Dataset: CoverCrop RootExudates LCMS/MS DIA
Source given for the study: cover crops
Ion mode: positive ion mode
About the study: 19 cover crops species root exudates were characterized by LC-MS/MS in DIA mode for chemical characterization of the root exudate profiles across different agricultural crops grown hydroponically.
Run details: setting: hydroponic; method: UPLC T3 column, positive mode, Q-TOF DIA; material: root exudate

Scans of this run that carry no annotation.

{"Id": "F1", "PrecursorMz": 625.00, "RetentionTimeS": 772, "mz": [89.060, 100.076, 133.086, 177.113, 201.047, 279.094, 576.385, 576.887, 598.398, 598.900, 599.402, 599.902, 606.384, 620.410, 620.662, 620.912, 621.414, 621.916], "intensity": [31, 30, 56, 31, 53, 55, 97, 61, 541, 359, 133, 33, 30, 1000, 36, 667, 254, 68]}

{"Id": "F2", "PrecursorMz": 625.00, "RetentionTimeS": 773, "mz": [89.060, 100.076, 133.086, 201.046, 279.094, 576.385, 576.886, 577.387, 598.397, 598.899, 599.402, 599.903, 606.385, 620.410, 620.662, 620.912, 621.414, 621.915], "intensity": [36, 35, 61, 49, 56, 206, 116, 44, 814, 528, 190, 55, 46, 1000, 34, 652, 243, 67]}

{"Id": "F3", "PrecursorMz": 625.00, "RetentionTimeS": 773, "mz": [89.060, 100.076, 133.086, 201.047, 279.094, 554.371, 576.384, 576.886, 577.387, 598.397, 598.899, 599.401, 599.903, 606.384, 620.410, 620.912, 621.414, 621.915], "intensity": [36, 36, 61, 67, 71, 39, 335, 208, 77, 1000, 652, 226, 62, 62, 803, 542, 197, 52]}

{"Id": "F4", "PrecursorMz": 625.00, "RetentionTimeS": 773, "mz": [100.076, 133.087, 201.047, 279.094, 554.371, 554.873, 576.385, 576.886, 577.388, 598.397, 598.645, 598.899, 599.402, 599.903, 606.385, 620.410, 620.913, 621.414], "intensity": [36, 58, 53, 52, 74, 44, 498, 304, 106, 1000, 35, 640, 233, 62, 57, 509, 333, 120]}

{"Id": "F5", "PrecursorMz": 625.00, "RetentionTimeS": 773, "mz": [100.076, 133.086, 201.047, 279.094, 554.371, 554.872, 576.384, 576.886, 577.388, 577.889, 598.397, 598.899, 599.401, 599.903, 606.385, 620.410, 620.913, 621.414], "intensity": [39, 64, 73, 77, 145, 90, 731, 448, 160, 41, 1000, 633, 226, 58, 56, 324, 212, 84]}

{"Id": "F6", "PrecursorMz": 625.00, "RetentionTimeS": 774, "mz": [133.086, 201.047, 279.094, 554.371, 554.873, 555.373, 576.384, 576.886, 577.387, 577.888, 598.397, 598.899, 599.401, 599.902, 606.384, 620.411, 620.912, 621.413], "intensity": [73, 81, 82, 292, 171, 61, 1000, 611, 214, 60, 861, 545, 201, 48, 48, 192, 113, 48]}

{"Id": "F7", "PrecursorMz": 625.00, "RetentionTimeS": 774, "mz": [100.076, 133.086, 201.047, 279.094, 532.358, 554.371, 554.873, 555.374, 576.384, 576.886, 577.387, 577.888, 584.371, 598.397, 598.899, 599.401, 620.411, 620.913], "intensity": [44, 65, 68, 77, 52, 432, 255, 93, 1000, 620, 222, 54, 41, 557, 360, 129, 84, 54]}

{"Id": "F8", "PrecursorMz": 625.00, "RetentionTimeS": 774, "mz": [89.060, 100.076, 133.087, 201.047, 279.094, 532.359, 532.860, 554.371, 554.873, 555.373, 576.384, 576.886, 577.388, 577.889, 598.397, 598.899, 599.402, 620.411], "intensity": [42, 51, 67, 88, 90, 109, 58, 668, 397, 127, 1000, 645, 219, 59, 377, 223, 84, 47]}

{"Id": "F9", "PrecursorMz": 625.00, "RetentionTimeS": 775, "mz": [100.076, 133.086, 201.047, 279.094, 532.358, 532.860, 533.362, 554.371, 554.872, 555.374, 555.877, 576.384, 576.886, 577.387, 577.889, 598.397, 598.899, 599.401], "intensity": [66, 79, 119, 122, 230, 138, 55, 986, 579, 191, 54, 1000, 604, 215, 57, 221, 142, 49]}

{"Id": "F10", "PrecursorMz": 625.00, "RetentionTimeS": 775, "mz": [89.060, 100.076, 133.087, 201.047, 279.094, 340.358, 532.359, 532.860, 533.362, 554.371, 554.873, 555.374, 555.874, 576.384, 576.886, 577.387, 598.396, 598.900], "intensity": [44, 64, 73, 117, 117, 47, 371, 202, 72, 1000, 598, 192, 51, 648, 395, 136, 107, 67]}

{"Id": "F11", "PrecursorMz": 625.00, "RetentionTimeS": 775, "mz": [89.060, 100.076, 133.086, 201.047, 279.094, 340.358, 510.345, 532.358, 532.860, 533.361, 554.371, 554.873, 555.374, 555.876, 576.384, 576.886, 577.387, 613.343], "intensity": [48, 76, 70, 138, 143, 56, 74, 547, 310, 103, 1000, 602, 192, 51, 414, 248, 92, 49]}

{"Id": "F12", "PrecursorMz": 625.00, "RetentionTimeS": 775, "mz": [100.076, 133.087, 201.047, 279.094, 340.358, 443.335, 510.345, 510.845, 532.358, 532.860, 533.361, 554.371, 554.873, 555.374, 576.384, 576.886, 577.386, 613.341], "intensity": [95, 98, 167, 183, 69, 59, 169, 89, 835, 492, 163, 1000, 597, 189, 264, 167, 58, 57]}

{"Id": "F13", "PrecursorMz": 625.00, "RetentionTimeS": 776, "mz": [100.076, 124.087, 133.086, 201.046, 279.094, 413.324, 443.335, 510.344, 510.846, 532.358, 532.860, 533.361, 554.370, 554.872, 555.374, 576.384, 576.885, 613.340], "intensity": [109, 65, 93, 173, 199, 78, 65, 291, 155, 1000, 570, 197, 755, 447, 152, 123, 82, 61]}

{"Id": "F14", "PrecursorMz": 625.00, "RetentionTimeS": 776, "mz": [100.076, 124.087, 133.087, 201.047, 279.094, 413.325, 427.358, 443.334, 510.345, 510.847, 511.348, 532.358, 532.860, 533.362, 554.371, 554.873, 555.375, 613.342], "intensity": [120, 64, 90, 182, 205, 78, 76, 72, 429, 236, 72, 1000, 537, 200, 478, 276, 88, 69]}

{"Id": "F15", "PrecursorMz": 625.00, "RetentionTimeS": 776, "mz": [100.076, 124.087, 133.086, 201.047, 279.094, 326.343, 413.325, 427.357, 443.334, 488.333, 510.345, 510.847, 511.347, 532.359, 532.860, 533.362, 554.371, 554.872], "intensity": [151, 82, 107, 244, 262, 92, 108, 179, 87, 110, 656, 336, 123, 1000, 560, 186, 303, 170]}

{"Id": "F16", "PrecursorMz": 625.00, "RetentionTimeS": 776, "mz": [100.076, 124.087, 133.086, 201.047, 279.094, 326.342, 413.324, 427.357, 428.360, 443.334, 488.332, 510.345, 510.846, 511.348, 532.358, 532.860, 533.361, 554.370], "intensity": [226, 120, 149, 413, 435, 143, 169, 417, 124, 117, 227, 1000, 524, 168, 941, 524, 198, 203]}

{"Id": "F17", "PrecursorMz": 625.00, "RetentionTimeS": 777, "mz": [100.076, 133.087, 201.047, 270.280, 279.094, 413.323, 427.358, 428.360, 443.333, 488.332, 488.834, 510.345, 510.847, 511.348, 515.263, 532.359, 532.861, 533.362], "intensity": [229, 151, 389, 134, 408, 147, 640, 174, 137, 347, 173, 1000, 555, 168, 128, 586, 330, 132]}

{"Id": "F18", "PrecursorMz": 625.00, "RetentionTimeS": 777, "mz": [100.076, 133.087, 201.047, 270.280, 279.094, 352.358, 413.323, 427.357, 428.360, 443.335, 488.332, 488.834, 510.346, 510.847, 511.349, 515.262, 532.359, 532.860], "intensity": [288, 159, 484, 271, 511, 204, 188, 838, 257, 162, 488, 273, 1000, 516, 176, 148, 370, 180]}

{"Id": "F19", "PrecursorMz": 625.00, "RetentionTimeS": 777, "mz": [100.076, 124.087, 133.087, 201.047, 270.280, 279.094, 352.358, 413.323, 427.357, 428.360, 443.335, 488.332, 488.834, 510.345, 510.848, 511.348, 515.264, 532.358], "intensity": [363, 169, 205, 564, 455, 611, 368, 236, 1000, 294, 197, 751, 372, 839, 466, 163, 181, 210]}

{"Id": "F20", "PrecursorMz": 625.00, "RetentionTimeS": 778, "mz": [100.076, 124.088, 133.086, 201.047, 270.279, 279.094, 352.358, 413.323, 423.215, 427.358, 428.361, 443.334, 466.319, 488.333, 488.834, 510.345, 510.846, 515.262], "intensity": [406, 212, 218, 740, 565, 750, 475, 313, 189, 1000, 300, 260, 220, 922, 444, 647, 330, 216]}

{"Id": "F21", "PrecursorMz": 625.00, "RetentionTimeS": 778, "mz": [100.076, 124.087, 133.086, 201.047, 270.280, 279.094, 352.358, 413.323, 423.216, 427.357, 428.361, 443.335, 466.319, 488.332, 488.835, 510.344, 510.847, 515.263], "intensity": [526, 260, 276, 888, 672, 1000, 514, 363, 255, 899, 251, 297, 364, 970, 555, 399, 262, 283]}

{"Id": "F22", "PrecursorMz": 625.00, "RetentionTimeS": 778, "mz": [100.076, 124.088, 133.086, 201.047, 262.255, 270.279, 279.094, 352.358, 355.071, 413.324, 423.217, 427.358, 443.335, 466.318, 488.333, 488.834, 515.263, 578.441], "intensity": [551, 283, 248, 1000, 257, 480, 997, 428, 254, 377, 279, 601, 313, 481, 831, 387, 297, 257]}

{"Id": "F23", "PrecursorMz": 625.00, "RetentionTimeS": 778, "mz": [100.076, 124.087, 133.086, 201.047, 262.253, 270.279, 279.094, 352.359, 413.323, 423.216, 427.356, 443.332, 466.319, 488.333, 488.832, 515.263, 516.477, 578.440], "intensity": [542, 280, 283, 1000, 452, 305, 989, 246, 357, 277, 249, 317, 522, 558, 264, 256, 303, 468]}

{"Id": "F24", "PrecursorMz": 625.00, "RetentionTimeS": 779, "mz": [100.076, 124.088, 133.087, 201.047, 262.253, 279.094, 355.071, 413.324, 423.216, 443.335, 466.318, 466.822, 487.361, 488.333, 515.263, 516.479, 534.488, 578.439], "intensity": [605, 341, 300, 972, 712, 1000, 280, 352, 255, 363, 546, 267, 236, 368, 279, 544, 266, 672]}

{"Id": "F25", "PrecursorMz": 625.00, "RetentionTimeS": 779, "mz": [100.076, 124.087, 133.087, 201.047, 262.254, 279.094, 355.070, 413.323, 423.216, 443.334, 466.318, 487.363, 515.263, 516.478, 517.481, 534.489, 578.440, 579.443], "intensity": [590, 290, 308, 862, 963, 1000, 259, 380, 258, 326, 383, 237, 252, 723, 233, 390, 825, 298]}

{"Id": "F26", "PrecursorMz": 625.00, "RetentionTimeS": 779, "mz": [100.076, 124.088, 133.086, 201.046, 262.253, 279.094, 355.071, 405.318, 413.323, 423.215, 443.334, 466.318, 515.263, 516.478, 517.481, 534.488, 578.439, 579.443], "intensity": [506, 281, 296, 848, 1000, 858, 249, 195, 320, 225, 287, 261, 227, 788, 242, 361, 846, 269]}

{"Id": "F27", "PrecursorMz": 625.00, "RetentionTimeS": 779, "mz": [100.076, 124.087, 133.088, 201.047, 262.253, 279.094, 355.071, 413.323, 423.216, 429.316, 443.334, 487.361, 515.264, 516.478, 517.481, 534.489, 578.440, 579.444], "intensity": [549, 222, 281, 1000, 879, 983, 276, 325, 246, 201, 341, 202, 211, 688, 260, 362, 786, 262]}

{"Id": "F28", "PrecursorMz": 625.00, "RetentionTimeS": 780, "mz": [100.076, 124.087, 133.086, 201.047, 262.253, 279.094, 355.071, 413.323, 423.215, 429.319, 443.334, 457.348, 515.262, 516.478, 517.482, 534.488, 578.440, 579.443], "intensity": [607, 301, 276, 930, 820, 1000, 283, 364, 310, 230, 353, 231, 225, 687, 203, 315, 700, 240]}

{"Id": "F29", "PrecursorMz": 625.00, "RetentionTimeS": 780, "mz": [100.076, 124.087, 133.086, 201.047, 262.254, 279.094, 355.071, 413.323, 423.216, 429.319, 443.334, 457.350, 515.264, 516.478, 534.489, 550.519, 568.531, 578.440], "intensity": [619, 305, 300, 1000, 587, 982, 319, 341, 305, 237, 340, 235, 245, 445, 238, 272, 270, 443]}

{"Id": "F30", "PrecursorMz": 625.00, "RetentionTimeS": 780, "mz": [100.076, 124.087, 133.086, 201.047, 262.254, 279.094, 355.070, 413.323, 423.216, 429.318, 443.334, 457.350, 516.479, 549.413, 550.519, 568.531, 578.442, 580.454], "intensity": [551, 263, 321, 877, 265, 1000, 297, 328, 314, 217, 315, 218, 219, 211, 418, 446, 245, 220]}

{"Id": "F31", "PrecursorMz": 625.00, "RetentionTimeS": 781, "mz": [100.076, 124.088, 133.086, 201.047, 250.177, 279.094, 355.070, 405.318, 413.323, 423.216, 429.319, 443.334, 487.362, 550.519, 551.522, 568.530, 569.535, 580.455], "intensity": [600, 290, 288, 930, 431, 1000, 315, 223, 302, 311, 236, 316, 216, 648, 225, 679, 213, 306]}

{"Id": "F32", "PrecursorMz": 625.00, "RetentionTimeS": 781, "mz": [100.076, 124.088, 133.086, 201.047, 250.178, 279.094, 355.070, 413.325, 423.215, 429.318, 443.334, 457.350, 487.360, 550.519, 551.523, 568.531, 569.533, 580.456], "intensity": [576, 318, 356, 934, 1000, 969, 372, 310, 328, 221, 333, 237, 224, 802, 308, 876, 294, 406]}

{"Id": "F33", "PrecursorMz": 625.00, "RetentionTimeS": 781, "mz": [100.076, 124.087, 133.087, 201.047, 210.186, 250.178, 279.094, 355.069, 413.325, 423.215, 429.318, 443.333, 457.350, 550.519, 551.522, 568.530, 569.535, 580.454], "intensity": [495, 220, 285, 724, 195, 1000, 784, 246, 225, 272, 186, 234, 161, 658, 231, 651, 232, 388]}

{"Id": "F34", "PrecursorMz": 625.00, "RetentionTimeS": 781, "mz": [100.076, 124.087, 133.087, 201.047, 210.185, 250.178, 279.093, 355.070, 413.322, 423.215, 429.319, 443.333, 540.462, 550.519, 551.523, 568.529, 569.533, 580.455], "intensity": [384, 187, 206, 758, 187, 1000, 784, 216, 185, 240, 140, 216, 144, 507, 170, 515, 188, 389]}

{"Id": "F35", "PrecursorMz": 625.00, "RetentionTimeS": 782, "mz": [100.076, 124.087, 133.086, 201.047, 210.187, 250.178, 279.094, 280.099, 355.071, 413.324, 423.215, 429.319, 443.334, 540.461, 550.520, 568.530, 580.455, 581.458], "intensity": [405, 182, 220, 700, 195, 1000, 698, 147, 214, 176, 234, 152, 225, 154, 406, 424, 530, 166]}

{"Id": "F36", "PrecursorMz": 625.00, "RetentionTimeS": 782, "mz": [100.076, 124.087, 133.087, 201.047, 250.178, 279.094, 280.098, 355.070, 405.320, 413.324, 423.216, 443.335, 540.462, 550.520, 568.530, 579.425, 580.453, 581.456], "intensity": [491, 242, 280, 837, 1000, 902, 175, 262, 177, 213, 315, 298, 232, 334, 329, 219, 700, 244]}

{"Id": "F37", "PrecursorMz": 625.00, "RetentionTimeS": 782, "mz": [100.076, 124.087, 133.086, 201.047, 250.178, 279.094, 355.070, 405.317, 413.325, 423.216, 429.318, 443.334, 540.463, 550.521, 568.531, 579.424, 580.453, 581.459], "intensity": [576, 287, 328, 976, 749, 1000, 343, 215, 253, 424, 232, 322, 241, 249, 257, 343, 955, 277]}

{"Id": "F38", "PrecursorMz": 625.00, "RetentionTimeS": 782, "mz": [100.076, 124.087, 133.086, 201.047, 250.177, 279.094, 355.070, 405.318, 413.324, 423.216, 429.316, 443.334, 487.362, 540.461, 579.424, 580.452, 581.457, 606.481], "intensity": [478, 252, 288, 1000, 383, 916, 262, 207, 186, 366, 167, 280, 182, 214, 406, 797, 248, 228]}

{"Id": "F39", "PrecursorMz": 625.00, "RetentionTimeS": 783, "mz": [100.076, 124.088, 133.087, 201.047, 250.178, 279.094, 355.070, 405.320, 413.323, 423.215, 429.318, 443.335, 457.350, 487.361, 579.424, 580.451, 581.455, 606.482], "intensity": [534, 262, 295, 965, 185, 1000, 293, 210, 184, 401, 201, 285, 190, 199, 446, 809, 257, 334]}

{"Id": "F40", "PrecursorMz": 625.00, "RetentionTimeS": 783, "mz": [100.076, 124.087, 133.086, 201.047, 279.095, 355.070, 405.320, 413.324, 423.216, 429.318, 443.333, 457.349, 487.362, 540.462, 579.424, 580.452, 581.458, 606.483], "intensity": [587, 298, 300, 945, 1000, 375, 212, 207, 448, 230, 334, 229, 218, 220, 488, 929, 309, 474]}

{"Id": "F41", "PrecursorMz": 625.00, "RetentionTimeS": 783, "mz": [100.076, 124.087, 133.086, 201.047, 279.094, 280.098, 355.070, 405.319, 413.325, 423.215, 429.317, 443.333, 457.350, 579.425, 580.452, 581.455, 601.466, 606.483], "intensity": [548, 274, 299, 997, 1000, 210, 357, 215, 206, 425, 217, 329, 221, 373, 735, 256, 343, 458]}

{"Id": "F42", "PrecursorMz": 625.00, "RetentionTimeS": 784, "mz": [100.076, 124.087, 133.086, 201.047, 279.094, 355.070, 405.320, 423.215, 429.317, 443.334, 457.350, 487.362, 579.424, 580.453, 581.455, 601.465, 602.469, 606.482], "intensity": [491, 251, 256, 859, 1000, 321, 201, 346, 194, 304, 195, 167, 256, 571, 180, 598, 183, 359]}

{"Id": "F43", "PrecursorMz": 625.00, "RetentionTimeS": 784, "mz": [100.076, 124.087, 133.087, 201.047, 279.094, 355.070, 405.317, 423.215, 429.317, 443.332, 457.351, 487.360, 557.440, 579.422, 580.454, 601.466, 602.469, 606.481], "intensity": [488, 253, 308, 786, 866, 297, 187, 384, 194, 354, 210, 187, 206, 202, 447, 1000, 309, 306]}

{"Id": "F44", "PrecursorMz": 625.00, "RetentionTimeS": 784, "mz": [100.076, 124.087, 133.086, 201.047, 279.094, 355.070, 358.347, 405.318, 423.215, 429.318, 443.332, 457.354, 487.362, 557.439, 580.457, 601.465, 602.469, 606.482], "intensity": [427, 173, 179, 594, 614, 220, 110, 136, 271, 149, 231, 128, 108, 265, 271, 1000, 349, 156]}

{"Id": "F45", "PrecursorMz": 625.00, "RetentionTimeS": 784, "mz": [100.076, 124.087, 133.086, 201.047, 279.094, 280.098, 355.071, 405.318, 423.215, 429.317, 443.330, 457.352, 487.362, 557.439, 558.444, 580.454, 601.465, 602.469], "intensity": [299, 132, 136, 486, 518, 101, 192, 105, 212, 109, 204, 106, 90, 368, 117, 150, 1000, 332]}

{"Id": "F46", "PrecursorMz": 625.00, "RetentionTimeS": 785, "mz": [100.076, 124.088, 133.087, 201.047, 279.094, 355.070, 405.318, 423.216, 429.318, 443.332, 457.351, 487.361, 513.413, 557.439, 558.443, 580.453, 601.465, 602.469], "intensity": [262, 131, 131, 354, 406, 161, 92, 172, 97, 163, 96, 80, 131, 528, 162, 98, 1000, 341]}

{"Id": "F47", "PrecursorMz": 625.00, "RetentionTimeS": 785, "mz": [100.076, 124.087, 133.086, 201.047, 279.094, 355.071, 405.317, 423.215, 429.317, 443.331, 457.353, 487.362, 513.413, 557.440, 558.444, 580.454, 601.466, 602.469], "intensity": [250, 107, 110, 404, 419, 175, 85, 191, 95, 161, 102, 88, 268, 809, 235, 89, 1000, 342]}

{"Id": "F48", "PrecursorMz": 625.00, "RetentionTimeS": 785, "mz": [100.076, 124.087, 133.086, 201.047, 279.094, 281.052, 355.071, 423.217, 429.318, 443.332, 457.352, 469.387, 513.414, 514.419, 557.440, 558.442, 601.466, 602.469], "intensity": [278, 108, 98, 385, 409, 111, 153, 173, 108, 161, 105, 106, 460, 129, 1000, 315, 846, 280]}

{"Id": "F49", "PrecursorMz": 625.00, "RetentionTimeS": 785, "mz": [100.076, 124.088, 133.086, 201.047, 279.094, 281.052, 355.070, 423.216, 429.317, 443.332, 457.351, 469.387, 513.414, 514.417, 557.440, 558.443, 601.466, 602.469], "intensity": [239, 103, 104, 347, 375, 113, 136, 136, 89, 136, 91, 188, 630, 187, 1000, 296, 513, 167]}

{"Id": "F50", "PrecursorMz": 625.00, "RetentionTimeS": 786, "mz": [100.076, 124.087, 133.086, 201.047, 279.094, 281.052, 355.070, 423.215, 429.318, 443.334, 469.387, 513.414, 514.416, 543.102, 557.439, 558.442, 601.466, 602.467], "intensity": [242, 116, 95, 369, 387, 119, 154, 148, 96, 138, 393, 962, 252, 97, 1000, 303, 315, 97]}

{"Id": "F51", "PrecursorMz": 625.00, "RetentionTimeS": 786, "mz": [100.076, 124.088, 133.086, 201.047, 279.093, 281.052, 355.071, 423.215, 425.360, 443.334, 467.351, 469.387, 470.391, 513.413, 514.417, 557.439, 558.442, 601.465], "intensity": [223, 87, 89, 288, 299, 79, 138, 108, 142, 111, 87, 497, 144, 1000, 253, 718, 217, 131]}

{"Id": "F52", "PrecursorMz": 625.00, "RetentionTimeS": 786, "mz": [100.076, 124.087, 133.087, 201.047, 279.094, 281.052, 355.070, 423.215, 425.360, 429.317, 443.335, 457.349, 469.387, 470.390, 513.413, 514.417, 557.440, 558.442], "intensity": [229, 89, 77, 300, 346, 80, 143, 115, 249, 82, 127, 90, 722, 175, 1000, 286, 512, 158]}

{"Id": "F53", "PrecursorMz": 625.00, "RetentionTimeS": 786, "mz": [100.076, 124.087, 201.047, 279.094, 355.071, 405.318, 423.215, 425.361, 426.364, 429.319, 443.334, 457.349, 469.386, 470.390, 513.413, 514.416, 557.438, 558.443], "intensity": [252, 111, 385, 393, 157, 89, 113, 427, 91, 110, 137, 92, 974, 260, 1000, 283, 308, 99]}

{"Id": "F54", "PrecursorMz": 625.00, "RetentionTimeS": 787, "mz": [100.076, 124.088, 201.047, 279.094, 338.341, 355.069, 423.216, 425.361, 426.364, 429.317, 429.372, 443.334, 457.350, 469.386, 470.390, 513.412, 514.416, 557.440], "intensity": [251, 115, 382, 419, 114, 156, 120, 559, 137, 107, 117, 121, 108, 1000, 255, 837, 226, 172]}

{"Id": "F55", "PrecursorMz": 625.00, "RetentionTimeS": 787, "mz": [100.076, 117.092, 124.087, 201.047, 279.094, 338.342, 355.070, 405.318, 425.361, 426.363, 429.318, 429.372, 443.334, 457.349, 469.386, 470.390, 513.412, 514.416], "intensity": [285, 107, 144, 475, 498, 176, 196, 107, 667, 170, 113, 191, 157, 122, 1000, 245, 593, 158]}

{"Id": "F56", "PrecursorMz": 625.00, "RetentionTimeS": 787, "mz": [100.076, 117.092, 124.088, 201.047, 279.093, 338.342, 355.070, 425.360, 426.365, 429.318, 429.373, 441.301, 443.334, 448.376, 457.350, 469.387, 470.390, 513.413], "intensity": [458, 187, 212, 737, 704, 266, 293, 914, 229, 180, 340, 213, 225, 302, 165, 1000, 254, 508]}

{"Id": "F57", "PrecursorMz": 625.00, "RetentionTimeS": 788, "mz": [100.076, 117.092, 124.087, 201.046, 279.094, 284.295, 338.342, 355.071, 425.360, 429.319, 429.372, 441.300, 443.334, 448.376, 457.350, 469.387, 513.414, 618.470], "intensity": [551, 235, 257, 959, 1000, 275, 342, 382, 890, 227, 430, 292, 287, 686, 224, 751, 303, 231]}

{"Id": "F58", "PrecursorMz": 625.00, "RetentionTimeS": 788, "mz": [100.076, 117.091, 124.087, 201.047, 279.094, 284.295, 338.343, 354.374, 355.070, 425.360, 429.374, 441.301, 443.334, 448.377, 449.380, 457.350, 469.386, 618.470], "intensity": [544, 190, 208, 800, 813, 280, 251, 244, 367, 498, 369, 320, 276, 1000, 274, 228, 366, 268]}

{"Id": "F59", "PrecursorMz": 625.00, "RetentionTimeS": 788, "mz": [100.076, 117.092, 124.088, 201.047, 279.094, 284.295, 354.374, 355.070, 405.319, 425.361, 429.319, 429.373, 441.299, 443.334, 448.377, 449.380, 457.351, 618.471], "intensity": [385, 152, 159, 617, 651, 212, 338, 255, 151, 213, 160, 208, 260, 213, 1000, 257, 162, 223]}

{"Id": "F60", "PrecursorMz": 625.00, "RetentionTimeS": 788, "mz": [100.076, 117.091, 124.087, 201.047, 279.094, 284.295, 354.373, 355.070, 405.320, 417.318, 429.317, 429.374, 441.300, 443.334, 448.377, 449.380, 457.351, 618.470], "intensity": [398, 146, 179, 583, 605, 150, 588, 245, 144, 128, 136, 128, 343, 213, 1000, 281, 167, 172]}
